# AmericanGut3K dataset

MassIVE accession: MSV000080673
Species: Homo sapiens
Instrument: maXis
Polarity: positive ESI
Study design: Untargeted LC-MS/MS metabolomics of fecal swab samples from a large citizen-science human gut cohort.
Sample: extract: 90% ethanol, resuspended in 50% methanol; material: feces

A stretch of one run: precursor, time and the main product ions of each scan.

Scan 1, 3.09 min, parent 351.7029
m/z	norm. int. %
89.060	100
90.063	8
102.067	5
107.071	5
122.063	4
131.073	5
133.086	65
134.089	8
144.077	59
166.090	47
175.095	4
177.112	25
188.103	32
210.115	12
221.137	8
232.132	9

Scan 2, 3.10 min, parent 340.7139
m/z	norm. int. %
80.054	21
89.060	100
90.063	7
102.068	26
111.074	5
124.082	16
133.086	86
134.091	8
142.092	6
146.094	10
155.100	18
177.112	46
199.125	9
221.140	8

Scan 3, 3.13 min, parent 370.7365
m/z	norm. int. %
80.056	7
87.045	7
89.060	100
102.068	9
107.070	4
124.081	12
133.086	83
134.089	4
144.077	11
146.095	9
155.099	25
166.090	13
168.108	6
177.112	72
188.102	7
199.125	22
221.138	23
243.151	11
265.166	4
362.223	19
362.726	8
369.184	12

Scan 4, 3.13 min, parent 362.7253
m/z	norm. int. %
80.055	13
87.045	9
89.060	100
90.063	7
102.068	27
124.080	24
133.086	98
134.089	6
146.094	7
155.100	28
177.113	51
199.126	9
221.139	16

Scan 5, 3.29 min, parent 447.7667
m/z	norm. int. %
89.060	70
133.086	100
144.077	23
155.100	7
166.092	30
177.111	34
188.104	23
199.126	6
210.116	25
221.138	25
232.128	19
243.154	12
254.140	14
265.163	6
276.159	12
309.196	7
428.264	20
428.769	12
436.776	11
437.281	9
439.256	59
439.757	23

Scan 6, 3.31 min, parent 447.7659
m/z	norm. int. %
89.059	100
133.085	99
134.088	15
144.077	29
155.098	10
166.090	26
177.112	44
188.103	38
199.126	20
210.117	29
221.135	14
232.132	23
254.143	10
265.164	9
276.159	15
309.188	7
428.263	30
428.765	13
436.775	14
439.253	46
439.753	27
446.241	7

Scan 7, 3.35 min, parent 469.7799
m/z	norm. int. %
89.059	69
90.062	6
117.093	7
133.086	100
144.078	22
166.089	25
173.080	7
177.113	51
188.104	31
195.096	8
210.117	8
221.134	6
254.142	20
265.167	13
276.156	6
295.698	6
450.275	14
450.775	7
458.788	16
459.297	7
461.264	29
461.765	21

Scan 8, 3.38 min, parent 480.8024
m/z	norm. int. %
87.045	12
89.060	100
124.080	6
131.071	8
133.086	100
134.090	12
144.078	18
155.100	17
166.089	13
175.096	9
177.112	66
188.106	10
199.125	17
210.118	11
221.137	27
243.152	13
254.140	6
265.167	8
353.219	6
472.293	12
472.786	6
479.248	20

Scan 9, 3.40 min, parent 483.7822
m/z	norm. int. %
87.045	10
89.060	90
131.069	15
133.085	100
144.078	19
155.102	10
166.088	20
175.097	9
177.112	61
178.112	6
188.102	13
195.125	10
199.125	17
210.118	13
221.137	17
232.128	15
243.152	10
254.140	6
263.149	6
345.151	6
472.790	10
481.290	6

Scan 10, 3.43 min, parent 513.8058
m/z	norm. int. %
89.060	98
90.064	11
133.086	100
134.089	10
144.079	15
166.089	26
177.111	56
188.100	26
210.117	41
221.138	31
232.130	23
252.165	10
254.141	31
265.166	17
276.155	12
298.168	11
494.305	28
494.803	14
502.814	21
503.316	24
505.293	76
505.795	43

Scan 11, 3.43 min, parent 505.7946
m/z	norm. int. %
87.046	8
89.060	87
90.062	7
117.093	6
124.080	5
131.071	8
133.086	100
134.090	14
144.077	22
155.101	13
166.091	23
177.111	48
188.103	18
199.125	10
210.117	18
219.115	6
221.136	28
232.133	6
243.149	7
265.169	9
494.304	7
494.801	6

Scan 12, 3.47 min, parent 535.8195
m/z	norm. int. %
89.060	91
124.083	13
133.085	100
134.089	10
144.078	22
166.091	16
177.112	57
188.104	16
210.115	22
221.138	19
232.131	21
243.153	11
254.140	21
265.165	13
524.830	15
525.327	29
525.836	10
527.306	56
527.809	44
528.306	10
533.842	13
535.822	59

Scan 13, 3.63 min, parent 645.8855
m/z	norm. int. %
89.060	67
102.068	8
133.087	72
166.091	8
175.099	10
177.112	54
188.104	7
199.125	9
221.138	25
243.150	11
254.144	12
265.162	12
309.197	8
634.895	31
635.406	13
635.897	10
637.373	55
637.883	21
638.377	12
643.412	53
643.906	35
645.887	100

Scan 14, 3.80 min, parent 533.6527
m/z	norm. int. %
80.053	10
89.060	100
117.092	18
124.080	20
133.087	75
144.076	22
155.099	17
177.112	38
188.101	33
199.092	9
199.128	25
210.116	36
221.139	25
232.129	17
235.793	9
247.137	9
265.166	16
276.155	12
298.183	9
371.228	11
397.255	10
530.615	10

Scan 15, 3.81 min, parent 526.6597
m/z	norm. int. %
80.053	17
87.046	21
89.059	100
102.067	28
124.080	17
133.086	93
144.077	14
146.093	20
155.101	29
166.089	17
175.095	10
177.112	80
199.127	14
210.115	14
215.128	29
221.138	49
222.145	13
232.135	10
265.161	11
273.162	10
276.154	9
309.191	10

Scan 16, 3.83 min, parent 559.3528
m/z	norm. int. %
89.060	17
133.085	17
177.112	7
188.103	5
197.117	6
215.128	100
216.130	15
259.155	15
303.178	16
347.203	4
523.310	23
524.313	6
541.321	28
542.323	7
557.310	7
557.642	10
559.353	21

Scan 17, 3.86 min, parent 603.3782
m/z	norm. int. %
89.060	9
133.085	7
177.112	5
197.117	5
215.127	100
216.131	12
259.155	15
303.180	13
347.207	7
567.337	14
585.350	16
586.347	5
603.378	22

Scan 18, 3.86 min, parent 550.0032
m/z	norm. int. %
80.056	35
87.043	13
89.059	55
102.070	34
103.041	9
111.071	7
124.079	21
133.085	100
146.095	8
155.098	24
164.102	9
175.095	8
177.112	51
199.126	19
221.138	25
232.126	6
243.152	8
309.194	6
327.202	6
459.289	6
547.272	7
548.238	6

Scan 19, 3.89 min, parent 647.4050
m/z	norm. int. %
89.059	7
133.086	12
215.127	100
216.130	9
241.141	5
259.153	15
303.182	10
347.205	5
611.363	12
629.380	10
647.402	19

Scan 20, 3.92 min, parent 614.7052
m/z	norm. int. %
89.059	80
102.067	12
124.081	21
131.072	8
133.085	100
134.086	13
166.090	10
177.113	91
180.102	11
185.112	10
188.103	13
190.120	18
210.119	16
215.128	26
221.142	43
243.147	14
254.143	9
270.837	10
276.156	11
303.165	10
612.389	10
613.185	14

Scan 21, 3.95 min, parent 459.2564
m/z	norm. int. %
80.055	6
89.060	23
110.016	4
111.073	6
115.077	4
117.089	4
130.051	5
133.085	20
147.097	3
177.109	6
177.134	5
191.134	4
199.132	4
237.071	4
243.149	5
246.157	3
265.135	5
380.146	4
432.210	5
439.171	4
442.165	3
459.258	100

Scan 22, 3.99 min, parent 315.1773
m/z	norm. int. %
79.054	6
83.048	4
85.067	7
102.021	5
111.084	6
131.072	4
157.092	4
161.097	6
183.103	4
199.010	6
204.928	5
212.178	6
212.214	10
237.132	5
257.127	7
277.221	7
292.105	5
299.262	5
313.108	6
313.146	4
313.184	5
315.176	100

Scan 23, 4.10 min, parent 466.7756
m/z	norm. int. %
97.103	10
121.057	11
171.102	23
177.109	17
199.129	16
215.129	100
216.133	14
304.189	12
307.692	10
361.155	11
375.060	10
381.197	11
383.226	17
401.131	10
408.192	10
438.260	17
442.523	11
446.791	26
448.773	12
449.240	11
449.278	38
449.759	24

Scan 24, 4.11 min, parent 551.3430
m/z	norm. int. %
89.059	5
175.091	5
197.107	6
199.132	100
200.138	6
299.174	12
300.183	21
410.705	4
426.286	4
548.308	12
549.167	4
549.344	35
551.344	9

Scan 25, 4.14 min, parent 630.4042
m/z	norm. int. %
87.043	4
89.061	24
90.064	7
103.038	5
107.070	4
133.085	24
144.075	5
166.089	5
175.093	4
177.112	15
199.133	100
200.135	18
221.137	10
243.157	4
265.161	4
276.156	4
305.149	5
305.183	4
437.234	4
551.343	4
595.370	13
630.410	52

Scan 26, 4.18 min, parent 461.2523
m/z	norm. int. %
120.082	14
144.078	16
183.091	15
207.111	15
209.144	15
211.076	16
223.073	17
237.077	18
237.136	16
239.149	22
263.104	14
271.134	16
287.146	16
389.202	22
407.223	14
425.235	29
443.241	25
444.237	22
453.677	14
459.221	27
459.260	15
461.253	100

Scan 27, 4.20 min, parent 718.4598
m/z	norm. int. %
87.029	6
110.035	5
133.087	9
164.071	6
175.095	7
177.122	6
199.134	100
200.137	16
217.940	6
243.161	16
273.848	8
341.214	7
353.202	8
421.100	6
455.176	6
459.242	8
484.744	5
570.866	8
683.429	19
715.223	5
716.392	6
718.451	88

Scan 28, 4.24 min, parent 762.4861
m/z	norm. int. %
89.057	8
131.092	6
133.088	15
137.066	8
155.113	6
182.155	6
199.132	100
200.134	10
246.157	5
251.092	7
270.118	5
270.148	5
311.141	5
423.012	5
595.332	6
635.371	6
720.149	5
729.454	5
756.734	5
757.382	5
760.471	6
762.482	57

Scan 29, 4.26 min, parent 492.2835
m/z	norm. int. %
89.063	6
147.123	5
157.086	5
168.091	5
175.085	5
199.153	5
217.108	5
234.059	5
255.207	7
274.237	9
318.199	5
323.209	5
355.172	6
383.288	5
384.292	5
412.344	10
426.178	6
430.328	18
431.337	15
462.995	5
490.354	38
492.287	100

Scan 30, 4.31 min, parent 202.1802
m/z	norm. int. %
90.056	4
132.976	3
156.173	8
168.056	3
174.187	52
175.191	3
184.169	3
198.917	4
202.183	100

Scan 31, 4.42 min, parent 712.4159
m/z	norm. int. %
88.048	4
89.060	7
131.070	8
133.084	9
141.021	7
250.073	5
276.157	5
291.198	5
314.204	5
318.716	6
328.317	4
361.728	5
418.733	5
538.639	6
556.320	7
595.315	5
648.107	5
666.427	5
709.292	5
709.391	7
710.385	5
712.418	100

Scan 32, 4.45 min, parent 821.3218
m/z	norm. int. %
113.064	9
173.129	11
193.048	15
237.078	8
243.170	6
277.222	6
299.174	6
361.268	6
431.331	6
472.129	6
476.333	7
609.250	6
724.201	6
726.882	6
771.927	6
801.318	7
801.391	6
811.969	6
817.368	17
817.441	9
819.371	6
821.321	100

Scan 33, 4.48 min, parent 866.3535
m/z	norm. int. %
115.079	84
124.045	64
210.149	100
243.069	62
247.136	78
309.052	68
315.195	94
356.106	64
369.073	70
429.097	78
481.804	66
511.259	72
526.155	64
575.105	60
660.391	64
776.920	66
779.067	88
792.331	94
845.371	80
853.457	60
863.364	68
863.499	60

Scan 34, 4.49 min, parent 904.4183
m/z	norm. int. %
87.042	11
89.061	17
133.083	15
167.079	12
210.115	14
237.075	17
321.190	15
385.093	29
426.224	10
429.116	22
430.120	20
473.149	22
474.148	10
541.262	12
587.933	11
595.957	11
701.396	13
856.225	14
900.504	13
901.409	12
901.531	11
904.421	100

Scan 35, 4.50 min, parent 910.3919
m/z	norm. int. %
133.088	11
164.913	12
178.118	13
245.183	12
287.171	12
321.137	20
324.225	12
353.192	12
406.135	11
503.321	18
518.255	12
553.134	11
591.682	11
620.727	13
624.862	11
739.300	11
761.234	11
821.318	15
883.148	12
907.473	25
908.457	13
910.385	100

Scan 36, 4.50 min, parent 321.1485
m/z	norm. int. %
81.069	12
121.076	11
124.991	10
132.104	10
169.116	16
171.137	19
179.148	9
197.155	11
213.036	9
218.008	13
230.135	10
245.150	11
246.006	12
268.182	8
277.778	9
278.103	14
292.112	11
302.137	10
308.710	9
311.680	11
319.184	10
321.147	100

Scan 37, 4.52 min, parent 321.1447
m/z	norm. int. %
89.060	88
133.025	71
135.120	97
174.137	74
198.137	71
208.928	71
219.128	79
227.085	56
233.094	100
241.178	62
253.166	76
261.046	71
278.160	65
292.071	76
298.085	65
299.051	76
319.147	100

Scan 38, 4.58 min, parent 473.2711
m/z	norm. int. %
99.074	8
119.083	9
125.092	8
142.076	8
149.096	11
169.124	7
175.096	8
177.110	9
183.030	8
189.165	8
219.132	12
231.169	7
235.050	8
266.983	9
340.267	8
382.055	10
433.143	8
437.319	8
443.218	8
453.301	8
458.338	12
473.272	100

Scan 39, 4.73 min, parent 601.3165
m/z	norm. int. %
123.119	7
125.088	5
169.124	7
177.115	7
245.161	7
254.073	5
255.136	4
257.816	4
275.037	4
276.153	5
302.179	6
303.176	8
343.990	5
365.167	5
370.179	4
419.241	4
505.329	4
516.287	4
539.265	6
598.374	6
599.275	12
601.322	100

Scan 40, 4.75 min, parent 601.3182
m/z	norm. int. %
86.099	7
133.979	7
137.134	5
173.078	6
225.076	5
225.189	5
255.153	5
297.155	6
347.189	8
355.246	8
405.205	8
440.258	7
446.252	8
458.788	8
505.330	6
539.239	6
541.204	6
568.373	5
575.288	6
598.323	6
599.281	16
601.321	100

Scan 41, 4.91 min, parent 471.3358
m/z	norm. int. %
171.138	100
172.141	10
453.306	18
454.310	6

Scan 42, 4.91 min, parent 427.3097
m/z	norm. int. %
171.138	100
172.141	9
409.279	18
410.282	5

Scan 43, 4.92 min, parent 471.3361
m/z	norm. int. %
171.138	100
172.142	12
453.305	19
454.310	5
471.334	4

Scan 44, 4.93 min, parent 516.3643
m/z	norm. int. %
133.086	5
171.138	100
172.142	10
497.332	19
498.334	5
514.359	22

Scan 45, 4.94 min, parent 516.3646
m/z	norm. int. %
89.060	4
133.086	5
171.138	100
172.141	11
497.332	19
498.336	5
514.359	25

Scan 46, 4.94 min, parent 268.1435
m/z	norm. int. %
119.075	3
127.109	2
145.022	3
161.064	3
163.026	7
163.062	3
171.137	16
174.072	2
181.040	5
183.080	3
188.060	2
196.087	7
201.047	2
205.086	3
207.050	7
209.117	2
233.065	6
234.134	2
249.060	3
251.080	7
259.085	3
268.144	100

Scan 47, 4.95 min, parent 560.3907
m/z	norm. int. %
89.060	5
133.086	5
171.138	100
172.141	11
541.358	24
542.362	7
558.384	53

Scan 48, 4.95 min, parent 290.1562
m/z	norm. int. %
139.053	4
145.016	6
152.056	3
161.065	9
163.023	6
171.138	14
172.137	5
174.071	11
181.037	4
189.043	4
196.084	2
207.051	12
217.091	3
218.136	3
227.106	4
233.074	7
251.078	10
251.812	2
268.144	4
277.095	11
279.284	2
290.155	100

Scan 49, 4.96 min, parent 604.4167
m/z	norm. int. %
89.060	6
133.086	6
171.138	100
172.141	11
585.385	16
586.387	4
602.411	53

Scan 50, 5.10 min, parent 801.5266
m/z	norm. int. %
355.264	5
373.274	7
391.282	11
392.288	4
411.250	100
412.254	28
413.266	57
414.270	16
799.515	4
801.527	6

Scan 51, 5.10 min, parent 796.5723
m/z	norm. int. %
309.257	6
325.252	17
353.249	7
355.263	10
371.258	40
372.262	11
373.272	14
374.276	4
389.268	29
390.273	6
391.283	25
392.286	8
406.295	45
407.297	14
408.310	13
411.250	100
412.253	20
413.265	20

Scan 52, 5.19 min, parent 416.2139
m/z	norm. int. %
119.085	100
120.088	15
129.056	6
135.080	10
281.141	6
391.150	7
409.156	5
414.167	5
414.265	5

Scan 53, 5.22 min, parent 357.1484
m/z	norm. int. %
123.079	8
149.139	12
161.130	10
163.114	10
175.112	10
191.075	10
193.121	11
194.126	13
215.001	9
247.162	9
255.193	14
263.197	11
271.128	10
279.209	18
282.189	9
285.213	9
315.194	10
319.242	11
332.189	18
340.106	12
355.256	43
357.147	100

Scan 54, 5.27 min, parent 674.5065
m/z	norm. int. %
117.091	27
131.070	15
171.139	11
175.135	35
185.095	9
233.178	16
248.098	8
277.216	8
317.231	8
349.249	8
357.149	24
387.150	9
509.291	10
523.268	8
526.637	9
594.917	10
607.792	8
613.353	10
653.900	10
657.505	10
658.489	14
674.509	100

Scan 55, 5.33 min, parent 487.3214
m/z	norm. int. %
145.101	31
147.120	31
215.180	46
221.121	35
231.180	31
233.191	53
293.209	31
299.255	47
333.194	27
353.228	47
367.225	33
369.137	29
387.156	31
406.152	30
413.260	51
419.178	100
426.142	59
437.184	70
442.188	28
444.149	49
485.260	72
485.307	44

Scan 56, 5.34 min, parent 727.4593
m/z	norm. int. %
323.261	7
357.277	11
358.285	6
415.283	100
416.284	35
417.286	7
433.296	21
725.334	10

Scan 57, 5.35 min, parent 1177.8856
m/z	norm. int. %
339.269	6
357.279	100
358.282	23
375.289	13
785.592	46
786.596	24
787.600	6

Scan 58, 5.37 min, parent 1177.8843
m/z	norm. int. %
339.269	5
357.279	100
358.282	26
375.289	13
783.578	5
785.592	49
786.596	23
787.601	6

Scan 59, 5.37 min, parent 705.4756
m/z	norm. int. %
175.148	5
215.179	5
337.251	4
339.267	5
355.264	20
356.267	5
357.279	100
358.283	22
373.274	18
375.287	7

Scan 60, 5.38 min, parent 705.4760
m/z	norm. int. %
135.118	5
215.178	4
247.170	4
337.252	13
339.266	6
355.263	26
356.262	6
357.278	100
358.281	24
373.273	26
374.278	7
375.289	7
